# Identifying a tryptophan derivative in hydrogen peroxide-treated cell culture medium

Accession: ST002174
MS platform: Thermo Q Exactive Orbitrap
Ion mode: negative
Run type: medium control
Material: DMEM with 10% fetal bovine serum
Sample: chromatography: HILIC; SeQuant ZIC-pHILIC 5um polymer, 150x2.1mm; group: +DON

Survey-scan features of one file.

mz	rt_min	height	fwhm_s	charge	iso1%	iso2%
72.008	0.13	2.6e5	11	-	-	-
164.071	0.13	2.3e5	10	-	-	-
146.965	0.13	2.0e5	15	-	-	-
227.201	0.13	1.9e5	8	-	-	-
199.076	0.13	1.9e5	6	-	-	-
281.249	0.13	1.6e5	10	-	-	-
120.069	0.13	1.5e5	8	-	-	-
146.024	0.13	1.4e5	14	-	-	-
136.039	0.13	1.4e5	8	-	-	-
211.134	0.13	1.3e5	8	-	-	-
213.186	0.13	1.3e5	8	-	-	-
118.050	0.13	1.2e5	8	-	-	-
89.036	0.13	1.0e5	8	-	-	-
131.083	0.13	1.0e5	8	-	-	-
150.001	0.13	1.0e5	8	-	-	-
229.025	0.13	9.9e4	8	-	-	-
144.066	0.13	9.6e4	10	-	-	-
104.999	0.13	9.1e4	6	-	-	-
92.046	0.13	9.0e4	8	-	-	-
150.055	0.13	8.7e4	6	-	-	-
160.061	0.13	8.1e4	4	-	-	-
151.039	0.13	7.6e4	10	-	-	-
84.990	0.13	7.6e4	6	-	-	-
171.019	0.13	7.5e4	6	-	-	-
108.044	0.13	7.4e4	14	-	-	-
241.217	0.13	7.4e4	10	-	-	-
174.098	0.13	7.1e4	8	-	-	-
158.081	0.13	6.8e4	7	-	-	-
141.018	0.13	6.7e4	6	-	-	-
156.066	0.13	6.4e4	10	-	-	-
83.013	0.13	5.8e4	12	-	-	-
129.066	0.13	5.3e4	6	-	-	-
253.217	0.13	5.0e4	9	-	-	-
269.212	0.13	4.9e4	11	-	-	-
165.066	0.13	4.8e4	8	-	-	-
169.061	0.13	4.7e4	10	-	-	-
133.086	0.13	4.7e4	9	-	-	-
154.050	0.13	4.6e4	8	-	-	-
109.028	0.13	4.4e4	6	-	-	-
149.060	0.13	4.1e4	11	-	-	-
170.081	0.13	4.0e4	10	-	-	-
183.138	0.13	3.7e4	12	-	-	-
191.107	0.13	2.3e4	11	-	-	-
114.055	0.15	1.6e5	12	-	-	-
93.034	0.15	1.4e5	23	-	-	-
165.040	0.15	1.1e5	9	-	-	-
162.019	0.15	1.1e5	11	-	-	-
115.052	0.15	4.7e4	10	-	-	-
128.071	0.15	4.6e4	19	-	-	-
123.008	0.15	4.5e4	8	-	-	-
205.159	0.15	3.4e4	15	-	-	-
119.072	0.15	3.0e4	11	-	-	-
118.917	0.18	7.8e4	6	-	-	-
93.017	0.18	7.2e4	8	-	-	-
163.112	0.18	4.0e4	15	-	-	-
94.963	0.18	3.3e4	82	-	-	-
235.953	0.21	3.4e4	22	-	-	-
116.927	0.24	1.8e5	13	-	-	-
194.905	0.24	5.8e4	11	-	-	-
91.005	0.24	3.7e4	11	-	-	-
106.020	0.26	9.4e4	13	-	-	-
194.939	0.26	4.3e4	133	-	-	-
235.170	0.29	3.6e4	27	-	-	-
91.005	0.35	2.9e4	71	-	-	-
238.109	0.42	2.3e4	9	-	-	-
106.020	0.44	2.4e5	11	-	-	-
132.029	0.44	6.0e4	15	-	-	-
194.093	0.44	2.5e4	10	-	-	-
170.996	0.47	2.6e4	20	-	-	-
107.933	0.47	2.4e4	20	-	-	-
107.015	0.54	1.2e5	13	-	-	-
178.061	0.54	1.0e5	42	-	-	-
123.030	0.54	9.5e4	42	-	-	-
197.083	0.54	9.2e4	37	-	-	-
203.057	0.54	6.2e4	25	-	-	-
176.046	0.54	5.7e4	55	-	-	-
135.019	0.54	4.9e4	48	-	-	-
181.051	0.54	4.4e4	20	-	-	-
259.095	0.54	4.1e4	78	-	-	-
129.045	0.54	3.9e4	50	-	-	-
144.019	0.54	3.7e4	26	-	-	-
239.068	0.54	3.6e4	46	-	-	-
136.014	0.54	3.5e4	41	-	-	-
103.029	0.54	3.3e4	67	-	-	-
271.131	0.54	3.1e4	47	-	-	-
145.019	0.54	2.6e4	14	-	-	-
137.082	0.54	2.5e4	18	-	-	-
185.046	0.56	7.2e4	41	-	-	-
153.041	0.56	6.0e4	25	-	-	-
178.081	0.56	6.0e4	51	-	-	-
166.081	0.56	3.5e4	49	-	-	-
92.013	0.56	2.4e4	42	-	-	-
256.120	0.56	2.3e4	24	-	-	-
107.055	0.59	1.2e5	18	-	-	-
226.073	0.59	6.9e4	45	-	-	-
118.004	0.59	3.2e4	61	-	-	-
192.052	0.59	2.9e4	34	-	-	-
194.068	0.59	2.3e4	17	-	-	-
132.031	0.61	3.9e4	8	-	-	-
184.967	0.61	3.6e4	15	-	-	-
236.094	0.61	3.2e4	14	-	-	-
134.059	0.63	1.6e5	37	-	-	-
143.035	0.63	1.3e5	40	-	-	-
204.052	0.63	3.3e4	18	-	-	-
91.045	0.63	2.5e4	72	-	-	-
150.078	0.63	2.2e4	20	-	-	-
96.019	0.68	4.0e4	37	-	-	-
183.052	0.68	3.8e4	108	-	-	-
273.111	0.68	3.4e4	44	-	-	-
281.116	0.68	3.4e4	36	-	-	-
247.095	0.68	3.2e4	12	-	-	-
219.100	0.68	3.1e4	53	-	-	-
305.127	0.68	3.0e4	41	-	-	-
98.035	0.70	2.0e5	45	-	-	-
107.055	0.70	1.6e5	45	-	-	-
67.029	0.70	1.6e5	40	-	-	-
167.057	0.70	1.1e5	254	-	-	-
94.004	0.70	9.0e4	45	-	-	-
96.044	0.70	7.2e4	30	-	-	-
226.110	0.70	6.1e4	37	-	-	-
109.060	0.70	4.3e4	34	-	-	-
178.098	0.70	3.9e4	49	-	-	-
271.095	0.70	3.3e4	14	-	-	-
112.059	0.70	3.2e4	136	-	-	-
106.080	0.70	3.2e4	47	-	-	-
291.112	0.70	3.1e4	67	-	-	-
186.086	0.70	3.0e4	46	-	-	-
276.932	0.70	2.9e4	7	-	-	-
236.079	0.70	2.8e4	27	-	-	-
145.083	0.70	2.8e4	61	-	-	-
258.100	0.70	2.7e4	24	-	-	-
244.103	0.70	2.7e4	17	-	-	-
162.049	0.70	2.7e4	24	-	-	-
161.065	0.70	2.6e4	14	-	-	-
182.093	0.70	2.6e4	27	-	-	-
112.014	0.72	3.4e4	42	-	-	-
280.095	0.72	3.0e4	40	-	-	-
242.116	0.72	2.7e4	49	-	-	-
107.055	0.77	1.2e5	13	-	-	-
125.899	0.77	2.8e4	10	-	-	-
107.015	0.79	1.0e5	8	-	-	-
107.015	0.84	1.6e5	23	-	-	-
109.051	0.84	1.1e5	50	-	-	-
109.019	0.84	4.2e4	46	-	-	-
162.041	0.84	3.6e4	54	-	-	-
206.104	0.84	3.5e4	54	-	-	-
217.092	0.84	3.5e4	54	-	-	-
222.063	0.84	3.3e4	106	-	-	-
280.132	0.84	3.2e4	92	-	-	-
120.032	0.84	2.4e4	25	-	-	-
168.041	0.84	2.3e4	7	-	-	-
199.062	0.86	8.6e4	40	-	-	-
105.059	0.86	7.6e4	5	-	-	-
110.071	0.86	5.2e4	30	-	-	-
120.057	0.86	5.1e4	12	-	-	-
139.070	0.86	5.0e4	41	-	-	-
119.048	0.86	4.5e4	50	-	-	-
153.077	0.86	4.5e4	57	-	-	-
162.086	0.86	4.4e4	33	-	-	-
216.052	0.86	3.7e4	14	-	-	-
163.081	0.86	3.6e4	36	-	-	-
149.047	0.86	3.4e4	15	-	-	-
189.041	0.86	3.3e4	44	-	-	-
244.095	0.86	3.0e4	101	-	-	-
109.023	0.86	3.0e4	31	-	-	-
267.111	0.86	2.8e4	43	-	-	-
204.052	0.86	2.7e4	20	-	-	-
242.079	0.86	2.7e4	31	-	-	-
150.078	0.86	2.7e4	44	-	-	-
145.019	0.86	2.7e4	92	-	-	-
215.076	0.86	2.3e4	22	-	-	-
91.013	0.86	2.3e4	42	-	-	-
161.054	0.86	2.3e4	17	-	-	-
175.081	0.86	2.2e4	13	-	-	-
109.060	0.88	3.5e4	38	-	-	-
247.095	0.92	2.2e4	32	-	-	-
165.066	0.92	2.2e4	22	-	-	-
106.100	0.95	4.6e4	30	-	-	-
105.981	0.95	4.6e4	43	-	-	-
98.966	0.95	2.5e4	107	-	-	-
106.020	0.97	2.5e5	7	-	-	-
173.057	0.97	6.0e4	33	-	-	-
144.019	0.97	3.4e4	24	-	-	-
156.031	0.97	3.2e4	24	-	-	-
258.100	0.97	3.0e4	51	-	-	-
256.120	0.97	2.8e4	55	-	-	-
125.898	0.97	2.4e4	41	-	-	-
87.019	1.01	2.7e4	56	-	-	-
74.993	1.08	2.4e4	10	-	-	-
236.079	1.08	2.3e4	13	-	-	-
226.971	1.08	2.2e4	10	-	-	-
122.036	1.10	3.4e4	14	-	-	-
227.201	1.10	2.8e4	46	-	-	-
154.941	1.10	2.7e4	82	-	-	-
131.070	1.19	2.5e4	8	-	-	-
272.019	1.19	2.2e4	33	-	-	-
205.092	1.21	2.7e4	28	-	-	-
142.050	1.21	2.4e4	18	-	-	-
294.111	1.32	3.5e4	98	-	-	-
271.132	1.32	2.9e4	8	-	-	-
204.052	1.32	2.4e4	11	-	-	-
109.060	1.36	2.6e4	11	-	-	-
198.954	1.38	6.0e4	118	-	-	-
105.935	1.38	4.8e4	101	-	-	-
235.953	1.38	3.6e4	88	-	-	-
112.014	1.38	2.5e4	22	-	-	-
244.906	1.38	2.2e4	29	-	-	-
106.020	1.41	2.5e5	16	-	-	-
94.992	1.41	3.6e4	144	-	-	-
220.936	1.41	3.6e4	82	-	-	-
272.019	1.41	2.7e4	11	-	-	-
284.268	1.43	2.2e4	41	-	-	-
139.975	1.45	3.3e4	107	-	-	-
267.111	1.45	2.3e4	22	-	-	-
107.016	1.52	1.4e5	7	-	-	-
239.068	1.52	4.2e4	14	-	-	-
263.105	1.52	2.6e4	31	-	-	-
189.041	1.52	2.5e4	57	-	-	-
236.094	1.52	2.3e4	36	-	-	-
106.100	1.55	4.9e4	10	-	-	-
211.081	1.55	3.1e4	12	-	-	-
125.899	1.55	3.0e4	41	-	-	-
109.019	1.55	3.0e4	48	-	-	-
293.127	1.55	3.0e4	88	-	-	-
280.095	1.55	2.9e4	23	-	-	-
224.069	1.55	2.8e4	81	-	-	-
305.127	1.55	2.7e4	19	-	-	-
281.116	1.55	2.7e4	37	-	-	-
245.079	1.55	2.4e4	23	-	-	-
97.003	1.55	2.2e4	70	-	-	-
77.013	1.55	2.2e4	16	-	-	-
107.055	1.57	1.3e5	27	-	-	-
205.084	1.57	3.2e4	130	-	-	-
136.014	1.57	2.4e4	40	-	-	-
235.170	1.57	2.4e4	34	-	-	-
85.003	1.57	2.3e4	34	-	-	-
159.050	1.57	2.3e4	10	-	-	-
166.081	1.59	3.0e4	44	-	-	-
153.030	1.59	2.3e4	67	-	-	-
165.066	1.59	2.2e4	22	-	-	-
231.088	1.59	2.2e4	12	-	-	-
276.932	1.64	3.3e4	91	-	-	-
107.015	1.66	1.1e5	19	-	-	-
83.010	1.66	3.2e4	30	-	-	-
272.019	1.66	2.7e4	44	-	-	-
258.921	1.75	4.5e4	115	-	-	-
184.967	1.75	4.5e4	46	-	-	-
85.998	1.75	4.0e4	4	-	-	-
134.972	1.75	3.2e4	133	-	-	-
150.041	1.77	2.2e4	11	-	-	-
116.958	1.80	3.4e4	142	-	-	-
94.996	1.80	3.0e4	112	-	-	-
219.100	1.82	3.0e4	58	-	-	-
205.092	1.82	2.9e4	8	-	-	-
204.097	1.82	2.7e4	21	-	-	-
162.049	1.82	2.4e4	46	-	-	-
271.095	1.82	2.2e4	29	-	-	-
83.038	1.84	3.8e4	65	-	-	-
82.048	1.87	2.3e4	58	-	-	-
83.010	1.91	3.3e4	18	-	-	-
83.038	1.96	3.2e4	13	-	-	-
172.957	1.98	2.3e5	106	-	-	-
122.966	1.98	8.2e4	131	-	-	-
250.037	1.98	3.4e4	135	-	-	-
154.086	1.98	2.5e4	38	-	-	-
154.946	2.00	4.4e4	33	-	-	-
336.899	2.00	3.3e4	98	-	-	-
222.915	2.00	3.3e4	15	-	-	-
160.949	2.00	2.7e4	96	-	-	-
232.924	2.00	2.6e4	20	-	-	-
294.904	2.00	2.6e4	25	-	-	-
125.046	2.00	2.6e4	91	-	-	-
192.052	2.02	2.6e4	53	-	-	-
305.127	2.02	2.4e4	15	-	-	-
276.100	2.02	2.4e4	8	-	-	-
238.109	2.02	2.3e4	52	-	-	-
107.015	2.05	1.1e5	18	-	-	-
94.963	2.05	3.0e4	16	-	-	-
109.019	2.05	2.9e4	16	-	-	-
149.048	2.05	2.7e4	25	-	-	-
91.005	2.07	2.3e4	40	-	-	-
358.881	2.07	2.2e4	14	-	-	-
168.049	2.09	4.0e4	143	-	-	-
74.993	2.09	2.7e4	40	-	-	-
109.060	2.11	2.3e4	15	-	-	-
106.100	2.13	3.6e4	28	-	-	-
107.015	2.20	1.1e5	13	-	-	-
298.914	2.20	5.1e4	121	-	-	-
141.923	2.20	3.6e4	143	-	-	-
320.896	2.20	3.5e4	36	-	-	-
94.963	2.20	3.2e4	39	-	-	-
235.170	2.20	2.2e4	16	-	-	-
156.942	2.22	4.3e4	134	-	-	-
107.055	2.24	9.9e4	8	-	-	-
109.060	2.24	2.6e4	9	-	-	-
245.079	2.24	2.2e4	11	-	-	-
258.100	2.24	2.2e4	16	-	-	-
280.132	2.26	2.4e4	26	-	-	-
206.046	2.29	5.6e4	136	-	-	-
166.073	2.29	2.3e4	33	-	-	-
227.093	2.29	2.3e4	16	-	-	-
105.981	2.37	3.0e4	20	-	-	-
106.059	2.40	2.0e5	13	-	-	-
107.015	2.40	1.3e5	5	-	-	-
132.031	2.40	4.4e4	56	-	-	-
242.116	2.40	3.5e4	59	-	-	-
271.095	2.40	3.5e4	9	-	-	-
229.092	2.40	2.9e4	12	-	-	-
154.942	2.40	2.9e4	43	-	-	-
189.041	2.40	2.8e4	7	-	-	-
206.104	2.40	2.8e4	7	-	-	-
97.003	2.40	2.7e4	19	-	-	-
205.092	2.40	2.7e4	20	-	-	-
124.052	2.40	2.4e4	11	-	-	-
150.078	2.40	2.4e4	11	-	-	-
125.899	2.42	3.6e4	48	-	-	-
170.996	2.42	3.1e4	114	-	-	-
94.996	2.46	3.0e4	38	-	-	-
819.522	2.49	1.0e5	11	-	-	-
107.055	2.51	1.6e5	13	-	-	-
132.867	2.51	3.6e4	14	-	-	-
788.548	2.54	2.2e5	15	1	44	-
393.770	2.54	9.2e4	22	2	50	-
773.537	2.54	9.0e4	16	-	-	-
865.507	2.54	8.5e4	11	1	46	-
465.305	2.54	7.6e4	12	-	-	-
747.520	2.54	5.7e4	14	-	-	-
883.539	2.54	4.5e4	9	-	-	-
700.531	2.54	4.4e4	12	-	-	-
867.519	2.54	3.5e4	9	-	-	-
332.174	2.57	1.6e5	19	2	57	-
748.531	2.57	1.5e5	21	1	44	-
164.057	2.57	1.4e5	115	-	-	-
722.515	2.57	1.4e5	21	1	47	-
353.212	2.57	7.2e4	15	-	-	-
750.547	2.57	7.1e4	12	-	-	-
501.315	2.57	7.1e4	11	-	-	-
870.589	2.57	6.6e4	20	-	-	-
79.029	2.57	6.4e4	103	-	-	-
286.047	2.57	6.2e4	15	-	-	-
473.283	2.57	6.2e4	11	-	-	-
325.290	2.60	1.6e5	8	-	-	-
313.079	2.60	1.5e5	18	-	-	-
339.313	2.60	9.8e4	8	-	-	-
223.028	2.60	8.8e4	25	-	-	-
697.293	2.64	2.0e5	14	-	-	-
353.217	2.64	2.0e5	18	-	-	-
367.231	2.64	1.5e5	20	-	-	-
79.515	2.64	1.1e5	12	-	-	-
311.296	2.64	7.9e4	16	-	-	-
381.247	2.64	7.1e4	14	-	-	-
259.111	2.64	6.8e4	10	-	-	-
868.574	2.64	5.2e4	18	-	-	-
99.055	2.64	5.1e4	38	-	-	-
96.032	2.64	4.3e4	15	-	-	-
311.071	2.67	2.6e5	10	-	-	-
359.154	2.67	1.7e5	17	-	-	-
116.933	2.67	1.3e5	57	-	-	-
81.183	2.67	8.9e4	15	-	-	-
353.201	2.67	8.1e4	15	-	-	-
423.359	2.67	7.6e4	13	-	-	-
842.558	2.67	7.5e4	25	1	83	-
818.558	2.67	6.5e4	29	-	-	-
395.296	2.67	6.4e4	15	-	-	-
240.059	2.67	6.3e4	14	-	-	-
227.105	2.70	2.6e5	18	-	-	-
242.105	2.70	2.5e5	8	-	-	-
241.084	2.70	2.5e5	10	-	-	-
224.094	2.70	2.4e5	14	-	-	-
215.093	2.70	2.3e5	10	-	-	-
123.067	2.70	2.2e5	18	-	-	-
137.046	2.70	2.2e5	60	-	-	-
89.013	2.70	2.1e5	16	-	-	-
218.104	2.70	2.1e5	25	-	-	-
189.089	2.70	2.1e5	51	-	-	-
325.292	2.70	2.1e5	14	-	-	-
193.072	2.70	2.1e5	31	-	-	-
251.105	2.70	2.0e5	14	-	-	-
191.057	2.70	2.0e5	12	-	-	-
266.116	2.70	2.0e5	14	-	-	-
94.040	2.70	2.0e5	16	-	-	-
182.047	2.70	2.0e5	16	-	-	-
240.089	2.70	2.0e5	8	-	-	-
197.058	2.70	2.0e5	14	-	-	-
197.083	2.70	2.0e5	12	-	-	-
117.045	2.70	2.0e5	14	-	-	-
115.029	2.70	2.0e5	8	-	-	-
199.062	2.70	2.0e5	14	-	-	-
172.051	2.70	1.9e5	13	-	-	-
213.078	2.70	1.9e5	13	-	-	-
820.575	2.70	1.9e5	24	1	46	-
264.100	2.70	1.8e5	14	-	-	-
119.035	2.70	1.8e5	42	-	-	-
178.073	2.70	1.8e5	16	-	-	-
158.035	2.70	1.7e5	12	-	-	-
214.109	2.70	1.7e5	14	-	-	-
226.084	2.70	1.7e5	21	-	-	-
164.046	2.70	1.7e5	27	-	-	-
238.084	2.70	1.7e5	12	-	-	-
222.078	2.70	1.7e5	10	-	-	-
